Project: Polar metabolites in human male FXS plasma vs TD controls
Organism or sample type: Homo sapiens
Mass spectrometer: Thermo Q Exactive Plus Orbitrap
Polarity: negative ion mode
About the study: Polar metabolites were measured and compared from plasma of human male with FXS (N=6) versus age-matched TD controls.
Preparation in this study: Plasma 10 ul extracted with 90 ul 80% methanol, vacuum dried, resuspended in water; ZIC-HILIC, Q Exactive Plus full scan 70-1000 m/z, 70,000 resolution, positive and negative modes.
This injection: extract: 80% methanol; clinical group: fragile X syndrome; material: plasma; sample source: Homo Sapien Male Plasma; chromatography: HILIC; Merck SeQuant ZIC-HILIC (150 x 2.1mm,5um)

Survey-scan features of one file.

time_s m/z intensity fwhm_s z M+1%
9 106.040 1.4e7 16 - -
9 109.039 2.9e6 42 - -
9 131.035 1.4e6 13 - -
21 94.979 9.3e6 14 - -
27 172.957 3.2e6 23 - -
30 106.040 1.1e7 17 - -
30 131.035 1.2e6 6 1 7
30 82.028 9.9e5 16 - -
38 131.035 8.9e5 7 - -
40 94.979 9.2e6 17 - -
41 172.957 3.3e6 23 - -
54 94.979 9.4e6 4 - -
56 89.023 1.3e6 13 - -
67 172.957 3.6e6 13 - -
69 82.028 1.5e6 48 - -
73 106.040 1.2e7 19 - -
73 134.046 4.1e6 16 - -
74 172.957 3.6e6 12 - -
76 131.035 1.3e6 39 - -
79 109.039 2.5e6 33 - -
79 91.029 1.5e6 88 1 7
80 89.023 1.4e6 43 - -
85 131.035 9.0e5 7 - -
90 131.035 1.2e6 10 1 7
92 134.046 4.0e6 9 - -
96 94.979 8.9e6 13 - -
99 172.957 4.2e6 19 - -
101 154.946 1.8e6 23 - -
107 465.305 1.0e6 6 1 31
108 278.225 8.2e6 9 2 38
109 325.184 7.6e6 7 1 18
109 557.458 6.4e6 11 1 39
109 339.200 3.6e6 9 1 24
109 398.937 2.8e6 7 1 9
109 265.148 1.8e6 7 1 14
109 559.474 1.6e6 11 1 43
109 277.719 9.4e5 8 - -
109 473.283 7.7e6 7 1 30
109 297.153 2.8e6 9 1 23
109 250.194 1.8e6 10 2 29
109 264.210 1.2e6 10 2 38
109 274.223 1.0e6 9 2 41
109 289.247 9.2e5 7 2 51
111 311.169 8.3e6 8 1 18
111 287.231 4.2e6 9 2 40
111 286.223 4.0e6 9 2 49
111 288.239 2.3e6 10 2 49
111 297.244 7.5e6 10 2 41
111 555.443 2.0e6 11 1 42
111 501.396 1.8e6 11 1 33
111 576.472 1.7e6 11 - -
111 295.729 1.1e6 9 - -
111 571.437 8.5e5 11 1 43
112 283.264 2.7e7 10 1 19
112 296.236 8.5e6 10 2 39
112 259.199 2.1e6 10 2 36
112 236.178 2.0e6 7 2 27
112 224.178 1.9e6 11 2 33
112 165.040 1.7e6 11 - -
112 251.202 1.0e6 9 2 32
112 239.059 1.0e6 12 - -
112 327.233 8.3e5 10 1 25
112 593.479 9.3e6 11 1 38
112 595.495 8.2e6 10 1 40
112 222.162 7.3e6 10 2 29
112 539.432 4.6e6 10 1 34
112 277.217 4.4e6 11 - -
112 573.453 4.3e6 11 1 39
112 223.170 3.5e6 11 2 37
112 577.485 2.4e6 12 1 43
112 519.406 2.3e6 10 1 39
112 258.191 2.0e6 10 2 37
112 495.406 2.0e6 9 1 35
112 247.199 1.3e6 9 2 32
112 549.453 1.1e6 11 1 39
112 529.427 9.8e5 12 1 39
112 567.464 9.7e5 11 1 37
112 503.412 9.1e5 11 1 43
112 547.438 8.3e5 11 1 41
113 281.249 4.6e7 10 1 19
113 279.233 3.7e7 10 1 19
113 367.158 1.1e7 8 1 20
113 447.349 5.8e6 13 1 36
113 233.183 4.3e6 11 2 29
113 575.469 4.0e6 12 - -
113 269.213 3.3e6 11 2 40
113 295.228 3.2e6 10 - -
113 268.205 3.2e6 10 2 36
113 517.390 2.6e6 11 1 31
113 449.364 2.6e6 11 1 31
113 842.557 2.1e6 16 1 47
113 491.375 2.0e6 13 1 35
113 473.364 2.0e6 11 1 31
113 303.233 1.9e6 8 1 23
113 360.077 1.8e6 9 - -
113 521.422 1.7e6 10 1 31
113 246.191 1.6e6 10 2 31
113 260.207 1.6e6 8 2 42
113 245.183 1.5e6 10 2 36
113 212.178 1.3e6 10 2 30
113 267.197 9.3e5 11 - -
113 269.249 9.0e5 10 1 23
113 244.175 8.9e5 10 - -
113 589.448 8.7e5 14 - -
113 210.162 8.7e5 11 - -
113 475.380 8.4e5 10 1 34
114 255.233 4.7e7 10 1 17
114 445.333 7.6e6 11 1 31
114 369.174 7.1e6 8 1 18
114 467.375 5.8e6 11 1 30
114 537.417 4.2e6 11 1 35
114 465.359 4.1e6 12 1 34
114 253.217 3.9e6 10 1 19
114 591.464 3.3e6 11 1 36
114 493.390 2.2e6 12 1 39
114 425.364 1.8e6 11 - -
114 483.370 1.4e6 12 1 37
114 511.401 1.2e6 11 1 47
114 443.317 1.0e6 12 - -
114 509.385 9.4e5 11 1 30
115 106.040 2.1e7 11 - -
115 109.039 4.3e6 11 - -
115 91.029 2.5e6 11 - -
115 82.028 2.5e6 7 - -
115 232.175 2.3e6 11 2 30
115 134.035 1.8e6 11 - -
115 92.024 1.8e6 7 - -
115 82.040 1.6e6 6 - -
115 148.051 1.6e6 11 - -
115 136.051 1.3e6 11 - -
115 122.035 1.3e6 11 - -
115 150.066 1.3e6 11 - -
115 163.062 1.2e6 10 - -
115 186.078 1.1e6 11 - -
115 225.186 9.2e5 9 - -
115 198.078 9.0e5 10 - -
115 175.062 8.7e5 11 - -
115 114.018 8.3e5 7 - -
115 397.205 1.6e6 8 1 20
115 437.328 1.5e6 12 1 29
115 515.375 9.1e5 11 1 32
115 221.154 8.4e5 13 2 28
116 291.125 1.2e7 10 2 33
116 132.056 4.3e6 11 1 10
116 227.201 2.8e6 10 1 17
116 248.080 2.1e6 9 2 28
116 131.035 1.7e6 10 - -
116 171.067 1.7e6 11 - -
116 157.051 1.7e6 11 - -
116 583.257 1.7e6 10 1 40
116 120.056 1.7e6 11 - -
116 118.040 1.5e6 11 - -
116 130.040 1.5e6 11 - -
116 105.045 1.5e6 11 - -
116 159.067 1.3e6 11 - -
116 133.051 1.3e6 11 - -
116 461.328 1.3e6 11 1 30
116 844.571 1.1e6 17 1 53
116 241.181 8.5e5 11 - -
117 463.343 3.6e6 12 1 31
117 391.286 2.2e6 11 1 24
117 231.168 1.7e6 11 2 36
117 374.245 1.6e6 9 1 19
117 489.359 1.5e6 11 1 29
117 535.401 1.1e6 12 - -
117 421.333 1.1e6 12 - -
117 419.317 1.1e6 12 - -
118 818.557 3.3e6 18 1 54
118 439.343 1.1e6 14 1 36
118 846.588 9.0e5 18 - -
118 671.466 8.6e5 16 - -
119 238.077 2.0e6 9 2 25
119 199.170 1.9e6 10 1 15
119 195.138 1.1e6 16 - -
119 413.201 8.6e5 9 1 27
120 182.130 2.0e6 10 2 20
120 213.022 1.7e6 9 - -
120 481.354 1.1e6 13 - -
121 365.270 2.3e6 10 1 23
121 453.323 8.6e5 10 1 37
122 313.120 3.7e6 9 1 18
122 255.631 1.2e6 9 - -
123 201.022 2.8e6 9 - -
123 171.138 1.1e6 10 - -
126 157.122 1.5e6 11 1 10
126 169.123 1.3e6 13 - -
126 245.049 1.7e6 7 1 11
126 449.255 1.2e6 9 1 26
128 500.279 2.0e6 9 1 27
128 131.035 1.7e6 4 - -
128 478.295 1.4e6 9 1 28
128 476.279 4.1e6 9 1 26
128 437.268 3.0e6 10 1 22
128 606.343 1.0e6 10 - -
129 584.358 7.6e6 11 1 31
129 604.326 3.2e6 11 1 32
129 165.091 2.4e6 10 1 13
130 480.310 8.6e5 15 - -
131 582.342 7.4e6 11 1 30
131 518.326 1.2e6 11 1 30
